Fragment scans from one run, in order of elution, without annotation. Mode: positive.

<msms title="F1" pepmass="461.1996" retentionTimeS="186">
<mz_values>461.200 459.182 136.079 446.863</mz_values>
<intensity_values>999 257 36 33</intensity_values>
</msms>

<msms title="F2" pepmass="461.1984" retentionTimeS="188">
<mz_values>461.199 459.183 110.071 102.091 428.852 129.104 179.051</mz_values>
<intensity_values>999 303 75 56 40 37 32</intensity_values>
</msms>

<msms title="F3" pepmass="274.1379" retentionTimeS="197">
<mz_values>234.953 252.964 216.942 120.082 110.072 198.930 235.952 103.055 269.923 236.952 99.987 188.973 152.950 84.961 170.964 260.916 212.924 158.932</mz_values>
<intensity_values>999 392 131 121 91 85 61 50 37 29 28 27 26 23 23 22 22 19</intensity_values>
</msms>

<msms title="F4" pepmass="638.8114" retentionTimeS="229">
<mz_values>333.063 120.081 136.075 129.102 86.098 182.081 165.054 233.165 334.062 557.268 602.023 84.082 110.071 446.868 622.026 636.863 217.082 594.337</mz_values>
<intensity_values>999 131 117 81 76 63 60 59 56 55 53 45 40 34 32 30 28 28</intensity_values>
</msms>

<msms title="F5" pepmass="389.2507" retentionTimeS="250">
<mz_values>389.252 352.868 143.095 336.872 368.874 387.239</mz_values>
<intensity_values>999 54 42 38 38 31</intensity_values>
</msms>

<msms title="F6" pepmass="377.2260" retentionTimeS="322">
<mz_values>377.223 145.103 292.167 308.908 119.084 185.133 310.917</mz_values>
<intensity_values>999 140 96 81 64 55 34</intensity_values>
</msms>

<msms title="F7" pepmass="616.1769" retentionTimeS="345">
<mz_values>616.177 557.165 558.166 614.181 555.169 559.168 556.173 437.191 540.010 498.152 543.145 477.992</mz_values>
<intensity_values>999 312 113 70 28 26 9 9 8 7 6 5</intensity_values>
</msms>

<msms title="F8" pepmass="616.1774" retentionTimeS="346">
<mz_values>616.177 557.164 558.169 614.182 555.173 559.173 540.008 498.149 558.020 556.171 543.146 477.992 475.999 544.156 614.123</mz_values>
<intensity_values>999 324 125 66 30 20 18 15 11 9 8 6 5 5 5</intensity_values>
</msms>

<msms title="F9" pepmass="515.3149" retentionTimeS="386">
<mz_values>459.249 104.107 313.274 146.982 460.251 478.327 314.274 184.072 515.316 449.196 478.259 479.334 86.098 485.785 437.199 105.113 415.220 334.966</mz_values>
<intensity_values>999 307 191 176 119 48 35 30 30 25 22 21 19 19 18 18 16 14</intensity_values>
</msms>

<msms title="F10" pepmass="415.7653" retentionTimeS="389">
<mz_values>184.073 353.200 335.187 104.107 167.046 331.218 131.002 228.978 149.013 277.157 268.152 296.056 190.965 240.103 317.178 167.023 216.980 198.967</mz_values>
<intensity_values>999 420 365 332 227 211 206 192 177 160 129 123 113 112 112 110 109 103</intensity_values>
</msms>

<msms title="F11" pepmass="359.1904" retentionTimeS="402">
<mz_values>359.190 341.179 342.185 247.064 201.043 254.085 265.072 236.072 128.986 97.969 262.922 123.010 146.995 341.132 228.072 115.979 183.035 203.061</mz_values>
<intensity_values>999 973 158 102 101 89 88 70 68 67 60 51 45 44 40 39 39 38</intensity_values>
</msms>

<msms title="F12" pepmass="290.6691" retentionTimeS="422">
<mz_values>184.073 104.107 216.983 198.969 131.001 228.979 172.952 190.962 125.000 112.993 154.942 139.033 149.013 86.094 174.987</mz_values>
<intensity_values>999 392 288 271 224 203 175 162 150 135 129 117 111 92 85</intensity_values>
</msms>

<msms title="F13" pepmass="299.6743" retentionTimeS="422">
<mz_values>184.074 104.107 154.942 172.953 228.979 136.930 190.964 131.003 216.980 112.992 149.013 139.033 210.970 125.000 198.967 180.958 86.095 162.948</mz_values>
<intensity_values>999 511 371 346 330 323 319 281 276 272 239 190 188 183 173 154 133 111</intensity_values>
</msms>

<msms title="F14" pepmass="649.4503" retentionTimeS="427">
<mz_values>649.450 184.074 647.200 647.686 104.107</mz_values>
<intensity_values>999 205 16 16 15</intensity_values>
</msms>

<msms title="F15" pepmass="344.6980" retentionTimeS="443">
<mz_values>247.086 229.077 217.076 163.014 248.090 211.064 124.999 184.073 199.064 331.215 86.097 251.080 219.090 181.055</mz_values>
<intensity_values>999 398 230 196 167 149 133 115 91 91 72 70 61 52</intensity_values>
</msms>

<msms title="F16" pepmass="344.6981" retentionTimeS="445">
<mz_values>247.085 229.076 217.076 211.066 184.075 163.016 248.087 86.097 199.062 125.002 154.942 219.089 109.102 181.024</mz_values>
<intensity_values>999 379 181 120 111 111 97 94 93 89 72 50 47 39</intensity_values>
</msms>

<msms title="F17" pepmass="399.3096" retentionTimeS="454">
<mz_values>399.309 329.201 301.209 317.184 311.187 331.226</mz_values>
<intensity_values>999 46 20 15 12 9</intensity_values>
</msms>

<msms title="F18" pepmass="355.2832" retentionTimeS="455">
<mz_values>355.282 335.189 329.201 317.185 311.191 301.207 303.189 283.196 336.187</mz_values>
<intensity_values>999 236 144 108 61 50 43 42 40</intensity_values>
</msms>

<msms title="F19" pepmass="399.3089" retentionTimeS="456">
<mz_values>399.310 329.203 175.015 184.076 311.192 283.200</mz_values>
<intensity_values>999 81 46 37 31 24</intensity_values>
</msms>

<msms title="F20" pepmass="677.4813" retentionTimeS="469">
<mz_values>184.074 677.481 185.077 124.999 367.200 535.406 425.309</mz_values>
<intensity_values>999 875 68 36 28 18 17</intensity_values>
</msms>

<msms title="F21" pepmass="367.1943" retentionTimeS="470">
<mz_values>367.195 151.043 300.884 237.078 267.090 227.060 209.052 215.057 141.022 137.028 133.991 197.052</mz_values>
<intensity_values>999 63 57 55 50 47 45 45 43 40 40 36</intensity_values>
</msms>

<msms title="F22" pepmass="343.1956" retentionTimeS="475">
<mz_values>343.196 211.063 229.076 155.040 183.031 195.078 173.048 263.095 201.046 202.051 281.108 223.064 123.011 215.058 241.073 141.020 146.998 193.060</mz_values>
<intensity_values>999 46 45 44 28 27 26 26 26 25 24 24 24 23 23 22 22 20</intensity_values>
</msms>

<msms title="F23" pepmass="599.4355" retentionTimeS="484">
<mz_values>337.205 319.195 338.209 355.216 320.199 356.218 339.210 497.282 325.210 360.222 319.144 338.148 341.196</mz_values>
<intensity_values>999 175 161 146 25 24 18 16 12 12 11 11 10</intensity_values>
</msms>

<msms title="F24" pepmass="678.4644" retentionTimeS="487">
<mz_values>184.075 678.455 495.403 185.080 676.930 676.688 676.430 267.271 125.000 496.414 109.101 341.311 168.108 184.034</mz_values>
<intensity_values>999 440 191 86 84 59 52 48 48 41 40 34 33 31</intensity_values>
</msms>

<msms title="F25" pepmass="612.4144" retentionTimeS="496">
<mz_values>612.415 610.403 610.641 371.236</mz_values>
<intensity_values>999 24 24 22</intensity_values>
</msms>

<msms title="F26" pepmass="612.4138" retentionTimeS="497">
<mz_values>612.415 610.895 389.252 331.215 610.655 117.089 447.297 610.389 609.343 184.076 505.278</mz_values>
<intensity_values>999 38 33 25 24 21 21 20 19 19 18</intensity_values>
</msms>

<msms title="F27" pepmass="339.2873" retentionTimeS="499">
<mz_values>331.216 332.222 313.202 339.292 295.195 314.212 333.257 337.108</mz_values>
<intensity_values>999 230 211 125 107 82 66 54</intensity_values>
</msms>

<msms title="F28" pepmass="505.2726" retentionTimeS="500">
<mz_values>505.274 419.165 503.258 420.170 502.312 405.143 452.148 90.979 251.138 301.216</mz_values>
<intensity_values>999 41 40 29 12 11 10 9 8 8</intensity_values>
</msms>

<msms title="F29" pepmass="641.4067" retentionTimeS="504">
<mz_values>641.409 639.393 505.274 638.385 134.061</mz_values>
<intensity_values>999 169 57 18 12</intensity_values>
</msms>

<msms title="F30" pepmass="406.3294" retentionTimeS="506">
<mz_values>339.222 357.233 321.210 340.226 358.239 360.331 184.075 264.267 406.324 322.208</mz_values>
<intensity_values>999 555 213 171 132 110 109 87 50 47</intensity_values>
</msms>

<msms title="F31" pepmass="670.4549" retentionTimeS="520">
<mz_values>670.456 280.193 505.263</mz_values>
<intensity_values>999 56 34</intensity_values>
</msms>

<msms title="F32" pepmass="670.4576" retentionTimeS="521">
<mz_values>670.458 280.190 667.425</mz_values>
<intensity_values>999 25 21</intensity_values>
</msms>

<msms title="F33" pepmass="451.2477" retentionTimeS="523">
<mz_values>451.246 198.962 300.896 184.078</mz_values>
<intensity_values>999 142 57 52</intensity_values>
</msms>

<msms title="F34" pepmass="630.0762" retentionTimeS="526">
<mz_values>630.082 610.738 226.953</mz_values>
<intensity_values>999 91 59</intensity_values>
</msms>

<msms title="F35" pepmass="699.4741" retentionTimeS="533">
<mz_values>699.477 184.072 311.294 679.118 226.953 158.962 81.034</mz_values>
<intensity_values>999 89 71 63 49 42 33</intensity_values>
</msms>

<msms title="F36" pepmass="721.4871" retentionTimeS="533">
<mz_values>184.073 721.488 185.076 686.442 674.440</mz_values>
<intensity_values>999 858 98 48 46</intensity_values>
</msms>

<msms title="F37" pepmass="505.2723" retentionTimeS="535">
<mz_values>505.270 420.172 503.414 419.158</mz_values>
<intensity_values>999 70 62 47</intensity_values>
</msms>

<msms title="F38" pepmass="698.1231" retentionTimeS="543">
<mz_values>698.123 311.292 514.458 226.949 288.916 158.963 447.291 679.455 177.112</mz_values>
<intensity_values>999 144 137 118 86 83 80 77 76</intensity_values>
</msms>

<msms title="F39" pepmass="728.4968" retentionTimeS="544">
<mz_values>728.494 184.072 148.997 320.866 725.498 726.959 226.950</mz_values>
<intensity_values>999 131 74 60 50 49 44</intensity_values>
</msms>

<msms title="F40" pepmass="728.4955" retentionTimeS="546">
<mz_values>728.494 184.072 725.493 148.998 589.475 726.513 726.974 388.848 320.864</mz_values>
<intensity_values>999 180 63 46 41 32 31 30 30</intensity_values>
</msms>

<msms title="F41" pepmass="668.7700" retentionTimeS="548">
<mz_values>668.771 534.312 665.102 226.949 665.434 184.073 649.755</mz_values>
<intensity_values>999 127 97 94 79 77 75</intensity_values>
</msms>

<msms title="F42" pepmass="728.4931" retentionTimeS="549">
<mz_values>728.494 184.073 447.294 458.835 148.994 117.092 388.838 99.080 725.472 339.289</mz_values>
<intensity_values>999 42 27 21 20 17 17 17 15 12</intensity_values>
</msms>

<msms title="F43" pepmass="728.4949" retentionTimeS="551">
<mz_values>728.494 184.072 726.514 252.878 725.500 148.996 577.525 725.464 679.445</mz_values>
<intensity_values>999 59 25 21 19 16 15 15 15</intensity_values>
</msms>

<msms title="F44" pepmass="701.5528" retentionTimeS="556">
<mz_values>184.072 698.458 226.950 698.121 698.788 185.074 699.123 124.999 701.552 362.920 699.474 158.967 86.094 683.186 577.515 157.103</mz_values>
<intensity_values>999 106 72 70 54 46 30 26 22 17 15 15 12 11 11 10</intensity_values>
</msms>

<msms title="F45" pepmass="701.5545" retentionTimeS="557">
<mz_values>184.072 226.950 698.455 185.075 698.795 698.119 699.125 699.465 86.096 124.998 701.556 362.921 227.955</mz_values>
<intensity_values>999 91 77 68 59 58 33 19 15 14 13 12 10</intensity_values>
</msms>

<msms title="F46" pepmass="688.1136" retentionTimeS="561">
<mz_values>688.118 684.451 389.243 685.410 686.427 184.070 226.951</mz_values>
<intensity_values>999 110 75 69 68 66 64</intensity_values>
</msms>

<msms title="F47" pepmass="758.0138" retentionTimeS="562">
<mz_values>758.015 184.072 756.487 756.230 185.076 697.461 146.982 389.242 755.970 577.523 737.131 621.479 175.137 226.944 601.515 429.326 124.998 466.851</mz_values>
<intensity_values>999 658 66 37 25 24 22 22 20 18 17 17 17 17 17 17 15 14</intensity_values>
</msms>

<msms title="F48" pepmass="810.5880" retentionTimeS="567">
<mz_values>184.071 207.996 810.589 146.981 627.524 751.515 808.545 809.045 605.542 185.075 752.516 628.529 606.549 86.097 629.534 125.001 750.561 186.078</mz_values>
<intensity_values>999 169 163 130 126 109 86 75 59 48 48 33 21 20 14 13 12 11</intensity_values>
</msms>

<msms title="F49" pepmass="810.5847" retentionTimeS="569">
<mz_values>184.071 146.980 810.588 809.045 808.547 627.524 207.996 751.512 605.543 752.519 185.076 628.527 86.095 606.549 164.989 629.530 671.492 750.561</mz_values>
<intensity_values>999 190 186 171 153 141 136 104 78 56 47 44 44 26 21 21 15 14</intensity_values>
</msms>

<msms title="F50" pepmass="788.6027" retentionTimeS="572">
<mz_values>184.071 786.530 787.031 605.541 788.603 185.074 606.546 785.499 786.181 124.998 785.847 86.095 265.250 785.579 341.304 226.946</mz_values>
<intensity_values>999 266 209 103 82 57 37 23 20 19 14 14 11 11 11 10</intensity_values>
</msms>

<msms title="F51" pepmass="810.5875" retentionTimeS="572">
<mz_values>184.071 207.995 810.585 146.980 809.047 808.543 627.521 751.515 605.543 752.520 628.535 606.542 185.074 86.095 753.513 467.252 164.990 629.536</mz_values>
<intensity_values>999 207 201 196 190 187 149 107 68 60 49 33 27 25 24 22 22 17</intensity_values>
</msms>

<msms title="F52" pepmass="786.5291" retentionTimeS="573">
<mz_values>184.071 786.530 185.073 605.544 146.980 784.575 606.545 124.997 603.525 725.494 601.512 643.461 86.097 186.075</mz_values>
<intensity_values>999 367 55 54 42 24 23 21 19 14 13 11 10 10</intensity_values>
</msms>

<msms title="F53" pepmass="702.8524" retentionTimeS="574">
<mz_values>184.071 226.948 158.960 185.074 362.925 701.194 430.914 331.207 429.331 294.942 700.957 186.125</mz_values>
<intensity_values>999 339 74 67 63 36 33 26 26 25 21 18</intensity_values>
</msms>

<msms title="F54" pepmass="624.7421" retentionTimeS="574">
<mz_values>622.019 623.023 539.997 477.983 558.008 393.965 455.981 624.740 475.986 415.966 541.003</mz_values>
<intensity_values>999 157 103 44 39 25 24 20 20 13 11</intensity_values>
</msms>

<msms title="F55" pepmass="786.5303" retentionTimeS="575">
<mz_values>184.071 786.529 605.541 185.074 146.979 784.574 725.500 606.547 124.998 603.527 86.095 186.075 226.949 601.515 643.462 341.299 117.091 164.006</mz_values>
<intensity_values>999 414 62 59 37 27 23 18 16 16 16 15 15 13 12 12 11 10</intensity_values>
</msms>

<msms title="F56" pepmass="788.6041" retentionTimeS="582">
<mz_values>184.070 786.527 787.030 605.539 788.598 647.490 185.074 606.540 648.494 603.527 146.981 649.501 785.593 124.996 186.075 265.246 226.948 785.830</mz_values>
<intensity_values>999 131 115 107 72 61 61 50 36 21 18 15 14 14 14 13 13 12</intensity_values>
</msms>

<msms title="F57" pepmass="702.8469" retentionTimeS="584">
<mz_values>226.948 184.071 158.962 362.918 90.976 227.950 430.907 678.119 185.071 294.939</mz_values>
<intensity_values>999 861 176 164 138 77 75 64 47 46</intensity_values>
</msms>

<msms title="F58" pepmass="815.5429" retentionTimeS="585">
<mz_values>184.070 815.547 207.995 120.964 185.073 812.517 812.584 813.512 124.999 606.541 627.515 605.547 790.523 628.526 209.000 629.535 813.670 747.475</mz_values>
<intensity_values>999 657 157 53 52 39 29 26 26 25 25 22 21 20 19 19 16 16</intensity_values>
</msms>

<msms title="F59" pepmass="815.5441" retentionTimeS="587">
<mz_values>184.070 815.546 207.995 185.072 146.980 606.541 628.526 605.543 812.514 813.538 813.672 752.520 627.516 226.949 124.999 811.593 796.502 86.095</mz_values>
<intensity_values>999 901 191 62 39 35 29 27 25 24 23 21 21 20 20 19 16 15</intensity_values>
</msms>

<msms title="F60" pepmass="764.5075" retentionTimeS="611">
<mz_values>623.493 624.498 226.949 184.070 761.162 761.499 239.235 760.822 625.499 385.266 354.269 313.267 762.488 761.822 164.006 762.167 158.960 218.918</mz_values>
<intensity_values>999 566 228 201 165 143 114 107 99 83 79 64 63 60 60 58 54 53</intensity_values>
</msms>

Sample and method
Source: Mus musculus
Acquired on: impact
Preparation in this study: Tissue extracts analysed by C18 reversed-phase UHPLC on a Bruker maXis Impact, positive polarity LC-MS/MS.
Sample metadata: material: cervix; method: C18 RP-UHPLC positive maXis Impact
